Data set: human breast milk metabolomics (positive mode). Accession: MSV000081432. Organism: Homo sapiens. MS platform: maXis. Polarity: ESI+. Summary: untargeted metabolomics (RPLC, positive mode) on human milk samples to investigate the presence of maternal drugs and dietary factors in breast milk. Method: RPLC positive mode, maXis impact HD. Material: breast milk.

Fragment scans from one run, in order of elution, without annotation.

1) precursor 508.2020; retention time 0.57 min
strong (>30%): 120.0813 166.0868
medium (5-30%): 121.0835 131.0484 149.0602 167.0904
weak (<5%): 145.0511 365.1034

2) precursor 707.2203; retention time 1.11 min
strong (>30%): 365.1041
medium (5-30%): 367.1126 622.0284 274.1034 366.1061 423.9328 432.8773 314.1368 215.0174 619.9849 209.0893 480.4066 516.4993 556.6957 470.9296 268.0911 513.1257 274.0046

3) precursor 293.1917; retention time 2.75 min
strong (>30%): 202.1081 145.0500 102.0910 123.1163
medium (5-30%): 101.0236 203.1117 99.0446 124.1218 228.1247 81.0739 79.0544 84.0812 121.0988
weak (<5%): 147.1175 156.1091 128.1076 108.0937

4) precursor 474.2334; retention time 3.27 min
strong (>30%): 260.1139 216.1241 123.1160
medium (5-30%): 203.0557 159.0682 156.0773 353.0945 311.0801 108.0463 474.2315 157.0771 217.1256 286.1271 202.1063 84.0817 204.0560 115.0392 218.0218

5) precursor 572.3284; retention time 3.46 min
strong (>30%): 183.1481 211.1466 110.0715 252.1104
medium (5-30%): 282.1787 205.1191 365.2039 478.3043 308.1872 308.1617 212.1477 448.2304 118.0848 308.6786 224.1132 288.1414 169.1005 414.7315

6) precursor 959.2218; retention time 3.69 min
strong (>30%): 286.1758 183.1495
medium (5-30%): 211.1457 287.1802 858.4152 184.1527 171.1133 189.1248 859.9138
weak (<5%): 859.4277 288.1808

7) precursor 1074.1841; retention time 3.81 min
strong (>30%): 286.1754
medium (5-30%): 211.1436 183.1495 287.1769 385.2467 244.0910 846.0488 1005.9805 774.9860 979.1340 187.0717 807.2957 288.1760 498.3515 661.9766 132.9953 723.8413 897.0637

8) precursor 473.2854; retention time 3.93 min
strong (>30%): 102.0911 473.2878
medium (5-30%): 317.0498 306.9241 321.0620 334.9026 138.0537 243.9751 387.4471 119.0881 103.0888 149.1352 367.0480 316.9684 124.1243 351.8608 95.0851 366.8271

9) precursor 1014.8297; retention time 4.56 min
strong (>30%): 325.1883 169.1339 143.1183 183.1508 211.1453 230.1134
medium (5-30%): 205.1218 280.1665 572.8411 136.0786 268.1662 281.1692 729.3882 397.2353 365.7050 298.1781 495.2851 510.3161

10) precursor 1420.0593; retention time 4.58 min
strong (>30%): 183.1487 185.1637 213.1608 310.2137 226.1173 211.1460 1414.7950 354.1773 552.3164 204.0846
medium (5-30%): 395.2994 871.4865 938.0113 186.0736 325.1852 110.0714 423.2987 453.2477

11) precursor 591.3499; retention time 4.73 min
strong (>30%): 278.1908
medium (5-30%): 279.1932 233.1322 191.0854 117.0708
weak (<5%): 234.1358 105.0702

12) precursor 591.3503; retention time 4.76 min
strong (>30%): 278.1906 233.1331 279.1945
medium (5-30%): 234.1359 218.1108 246.9763
weak (<5%): 280.1941 191.0855 117.0711

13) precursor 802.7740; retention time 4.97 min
strong (>30%): 226.1189 323.1710 183.1494 217.1339 211.1451 136.0762 198.1254 185.0922 309.1588 261.1260 197.1094 227.1209 487.2641 185.1247 181.0980 110.0723 339.1997 212.1412

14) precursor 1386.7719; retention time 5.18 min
strong (>30%): 244.1647 268.1618 473.2385 566.3261 340.1615 410.2414 226.1185 367.2315 1363.7340 1364.7362 550.3071 115.0875 736.3710 211.1448 183.1493 776.4670 1284.6821 584.3109

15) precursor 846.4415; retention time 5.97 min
strong (>30%): 119.0855 415.2103 437.1946 135.0808
medium (5-30%): 281.1382 147.0657 120.0884 416.2150 107.0878 417.2125 103.0350 111.0447 438.1989 295.1208 432.2307 282.1376
weak (<5%): 136.0837 268.1373

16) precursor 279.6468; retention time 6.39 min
strong (>30%): 184.0726 125.0027 216.9787 131.0018 180.9561 198.9671 155.0869 118.9221 154.9428 112.9912 190.9588 136.9295
medium (5-30%): 196.0632 191.0859 97.9678 104.1061 186.1160 172.9541

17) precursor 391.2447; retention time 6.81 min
strong (>30%): 391.2461
medium (5-30%): 351.1805 347.2004 200.1104 123.0843 158.0998 259.2021 230.0100 180.9507 213.0469 211.1435 62.0536 120.9719 139.0364 147.1223 255.1251 184.9812 335.2015

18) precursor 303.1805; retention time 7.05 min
strong (>30%): 171.0153 137.0104 153.0030 121.0150 172.0162
medium (5-30%): 237.0928 154.0019 104.9839 173.0121 157.0000 155.0253 138.0130 172.9882 303.1767 122.0147 203.0893 131.9954 164.9868

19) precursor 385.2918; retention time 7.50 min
strong (>30%): 385.2908
medium (5-30%): 259.1958 158.0199 223.2057 191.1803 246.8962 123.0425 192.1077 107.0864 219.0968 243.2212 188.0298 153.0003 193.0318 215.1164 277.1756 57.0432 215.1484

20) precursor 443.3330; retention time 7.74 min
strong (>30%): 443.3348
weak (<5%): 261.1342 441.1089 107.0814 185.1382 194.1631 174.0759 441.2832 129.0951 145.1113 263.9185 287.6850 123.0867 334.8925 101.9263 195.1449 225.2209 354.8728

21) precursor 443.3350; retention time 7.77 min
strong (>30%): 443.3345
medium (5-30%): 90.9729 377.2690 335.1731 399.2388 261.1309 441.3721 378.2756 145.1017 257.9846 173.0075 441.1716 180.9590 107.0855 215.1399 199.1444 441.3136 182.9500

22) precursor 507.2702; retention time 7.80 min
strong (>30%): 507.2714
medium (5-30%): 411.2390 365.1052 189.0425 376.7310 301.1404 146.9127 197.1297 245.1036 273.1128 272.8311 340.2428 311.8367 377.2697 140.9604 172.0924 360.8592 365.2072

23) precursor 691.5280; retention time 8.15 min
strong (>30%): 691.5306 313.2741 405.2170 239.2325
medium (5-30%): 208.9960 367.1970 363.2522 241.0274 365.1002 689.4517 480.2543 240.1282 138.1357 85.1095 479.2495 123.1218 359.7465 312.8206

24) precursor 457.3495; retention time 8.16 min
strong (>30%): 457.3496
medium (5-30%): 172.0971 184.8877 274.7291 83.0607 253.0342 295.2017 173.0956 88.0746 150.0544 259.0546 223.8776 82.9466 358.2361 337.0971 256.2536 284.8164 181.0526

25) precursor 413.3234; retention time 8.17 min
strong (>30%): 413.3232
medium (5-30%): 237.0394 283.2151 186.1133 109.0756 299.1658 195.8899 321.2014 323.1888 190.1210 159.1114 293.2173 188.9498
weak (<5%): 201.0228 230.1943 217.1162 124.0878 132.0800

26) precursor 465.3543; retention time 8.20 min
strong (>30%): 465.3544
medium (5-30%): 221.9960 299.0668 172.0972 184.0715 237.1132 270.8780 137.9862 155.9901 184.8869 349.2487 375.8947 111.0443 268.1693 162.9084 212.0026 349.2088 201.9539

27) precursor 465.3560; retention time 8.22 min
strong (>30%): 465.3559
medium (5-30%): 89.0588 172.0938 306.9145 350.2043 116.0687 256.2637 463.3090 284.9174 437.2355 169.1313 301.1436 184.8925 210.9997 199.0302 213.1621 218.9384 158.0842

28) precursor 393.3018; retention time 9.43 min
strong (>30%): 149.0257
medium (5-30%): 393.3049 150.0278 151.0286 124.0450 391.2069 82.9458 89.0634 314.3555 184.8969 187.0686 181.0815 264.2690 167.0750 345.2410 217.1912 391.2928 184.0701

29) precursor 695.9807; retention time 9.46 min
strong (>30%): 87.0461 203.1337 200.1245 261.1750 284.8225 475.2897 285.8251 249.1663 359.2083 391.4421 337.2950 172.9000 419.3790 145.0893 204.1348 229.1490 57.9817 417.2540

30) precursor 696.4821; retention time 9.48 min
strong (>30%): 87.0449 175.1343 203.1315 365.0997 261.1695 226.9547 649.4247 204.1349 282.8277 186.8841 119.0899 529.1558 589.3672 675.4583 533.3401 137.0626 139.0760 162.9985
